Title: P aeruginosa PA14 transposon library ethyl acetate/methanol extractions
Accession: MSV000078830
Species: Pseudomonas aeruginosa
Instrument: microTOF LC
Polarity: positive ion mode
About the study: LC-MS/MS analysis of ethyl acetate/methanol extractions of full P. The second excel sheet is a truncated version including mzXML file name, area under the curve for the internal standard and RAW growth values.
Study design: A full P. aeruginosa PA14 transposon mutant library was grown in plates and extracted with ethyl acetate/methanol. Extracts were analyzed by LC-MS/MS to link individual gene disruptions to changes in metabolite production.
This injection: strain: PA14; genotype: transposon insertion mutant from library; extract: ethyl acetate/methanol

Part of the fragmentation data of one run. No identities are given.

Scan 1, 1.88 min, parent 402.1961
72.078 16
84.043 9
116.070 9
141.132 8
155.112 9
159.078 100
166.067 10
173.088 12
187.073 29
188.066 9
201.081 9
204.093 10
215.147 9
277.145 9

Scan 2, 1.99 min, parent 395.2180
70.066 20
110.071 41
155.090 34
178.097 12
217.117 20
235.117 16
249.099 29
250.101 17
266.127 100
273.170 11
300.139 14
314.160 16
322.210 13
328.141 11

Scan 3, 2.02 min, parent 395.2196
70.063 16
110.070 72
155.093 78
168.093 13
181.094 13
213.130 12
217.117 46
221.106 24
249.098 44
266.126 100
267.128 17
314.169 13
328.140 11
363.179 13

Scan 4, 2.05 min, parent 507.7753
70.066 22
155.092 21
217.119 100
218.116 20
235.122 19
237.120 44
266.128 23
302.155 20
314.173 76
345.168 27
346.154 24
363.179 47
446.214 18
474.207 36

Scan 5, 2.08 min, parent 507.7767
110.069 26
155.095 26
191.083 30
217.118 100
218.123 23
235.120 19
237.118 23
266.126 31
314.173 74
345.170 32
346.156 35
363.175 52
473.225 20
474.211 30

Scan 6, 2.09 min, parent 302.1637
70.062 34
84.042 47
91.055 15
126.051 14
130.054 17
136.076 39
137.077 28
147.076 28
169.132 60
197.127 53
227.101 74
233.129 100
244.128 21
288.064 12

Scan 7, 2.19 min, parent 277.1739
70.064 47
84.043 44
86.099 19
98.060 20
130.055 34
147.074 32
169.134 65
170.138 19
183.149 100
184.150 20
211.143 66
227.099 29
244.125 21
264.207 17

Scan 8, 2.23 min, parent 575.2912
98.058 24
120.082 30
216.100 25
217.131 88
226.118 43
234.110 33
245.125 37
246.136 16
314.134 25
323.172 19
331.166 56
332.170 14
428.217 100
429.222 22

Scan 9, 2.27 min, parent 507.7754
208.112 23
217.119 100
235.122 35
237.114 21
265.120 19
266.123 49
312.194 18
314.172 88
328.185 36
342.190 18
345.169 42
363.176 29
446.208 18
474.211 36

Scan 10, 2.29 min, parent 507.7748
110.069 24
181.094 25
213.130 30
217.121 100
223.120 23
266.128 74
314.170 50
328.180 37
345.171 25
346.148 33
363.174 67
473.238 27
474.218 31
491.235 27

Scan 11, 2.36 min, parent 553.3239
183.151 23
184.127 12
211.142 46
212.105 35
213.090 23
229.154 100
230.118 49
244.130 28
267.133 21
308.156 12
309.147 22
343.188 13
440.243 13
553.327 12

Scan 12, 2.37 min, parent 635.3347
120.081 12
217.117 59
218.140 13
229.150 12
244.128 9
245.129 13
270.123 8
275.122 8
296.155 11
314.172 100
315.173 18
341.180 9
419.283 9
507.296 11

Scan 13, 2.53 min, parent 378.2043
70.065 56
86.097 38
115.054 18
157.061 60
167.081 70
175.066 24
184.107 59
195.081 18
201.123 21
212.100 100
229.157 80
239.131 18
309.147 36
316.150 18

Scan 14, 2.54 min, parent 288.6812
70.066 22
86.095 15
94.054 6
96.080 6
110.070 100
116.069 23
134.060 6
178.133 80
179.136 9
192.099 6
223.155 49
224.159 18
251.154 20
266.157 6

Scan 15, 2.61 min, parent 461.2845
98.056 7
143.116 5
169.133 25
195.115 11
197.129 13
198.127 7
251.139 4
263.139 100
264.145 18
326.135 4
360.194 45
361.196 26
364.223 8
384.665 4

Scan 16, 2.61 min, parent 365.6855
121.084 10
147.113 34
167.080 100
195.076 22
205.141 9
215.082 15
217.132 21
226.153 9
244.166 97
246.175 23
261.879 10
283.094 15
291.177 10
309.097 10

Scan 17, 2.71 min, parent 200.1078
89.041 11
158.063 14
159.066 33
162.058 11
167.065 11
168.078 31
170.058 14
172.078 28
173.086 26
183.065 9
184.073 47
185.080 43
186.082 10
200.109 100

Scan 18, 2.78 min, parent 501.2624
70.061 14
136.074 13
155.083 36
183.149 31
213.086 27
230.113 100
233.125 16
245.130 29
252.136 18
261.119 24
301.190 23
302.157 12
337.222 26
476.254 16

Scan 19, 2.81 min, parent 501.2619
70.064 22
155.080 32
183.149 50
184.077 17
213.089 34
217.130 17
229.097 21
230.111 100
231.116 20
233.130 45
261.123 18
337.226 47
365.219 26
399.199 20

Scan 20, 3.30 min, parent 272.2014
139.005 5
159.069 18
160.071 5
168.085 6
172.075 23
173.099 5
174.088 6
175.060 6
184.075 45
185.081 20
223.082 7
260.901 6
270.184 27
272.202 100

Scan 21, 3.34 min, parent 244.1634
144.040 13
158.062 14
159.069 100
160.068 23
172.072 24
173.076 14
175.062 13
176.070 13
185.093 20
185.939 17
186.064 19
200.070 13
212.113 18
242.161 21

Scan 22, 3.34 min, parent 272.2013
147.062 7
154.061 8
159.066 31
160.072 7
172.074 19
173.076 12
175.063 17
184.076 26
185.075 10
198.093 12
228.147 8
258.159 7
270.189 34
272.199 100

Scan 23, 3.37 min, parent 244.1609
83.053 17
104.048 21
130.061 17
144.047 17
147.070 17
158.059 52
159.066 100
168.085 27
170.965 17
172.070 36
175.058 52
184.079 19
187.053 18
212.101 26

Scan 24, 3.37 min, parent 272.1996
132.075 5
159.069 52
160.076 19
172.078 8
175.065 5
179.059 5
184.074 41
185.080 17
202.094 5
212.092 6
226.964 5
267.052 5
270.188 43
272.202 100

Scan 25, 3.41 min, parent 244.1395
158.060 12
159.069 100
162.055 17
172.077 54
174.052 15
175.065 24
183.069 13
184.076 20
186.060 11
197.075 11
198.094 9
212.104 8
216.094 15
242.155 8

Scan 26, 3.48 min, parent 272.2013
145.049 4
159.067 38
160.074 4
172.076 18
173.080 6
175.073 4
184.076 30
185.082 6
186.087 11
199.097 6
207.219 4
224.064 8
270.188 30
272.201 100

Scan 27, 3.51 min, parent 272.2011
143.070 4
159.068 28
160.068 9
168.069 5
171.816 4
172.076 20
173.085 3
175.068 8
184.075 25
185.082 22
186.094 6
212.092 4
270.184 29
272.201 100

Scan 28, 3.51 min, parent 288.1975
147.062 10
159.065 36
160.077 16
167.079 9
175.070 15
184.074 29
185.085 12
186.085 15
198.094 11
199.088 12
270.187 20
271.187 10
286.180 36
288.197 100

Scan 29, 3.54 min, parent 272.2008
134.053 3
158.058 5
159.069 42
160.075 8
172.080 17
173.081 3
184.075 20
185.082 15
186.088 8
198.091 10
200.124 3
207.063 3
270.183 34
272.201 100

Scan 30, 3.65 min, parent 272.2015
130.066 4
145.059 3
158.061 4
159.069 29
160.067 5
172.074 25
173.084 4
175.060 3
184.074 29
185.082 16
186.080 4
188.069 3
270.184 35
272.203 100
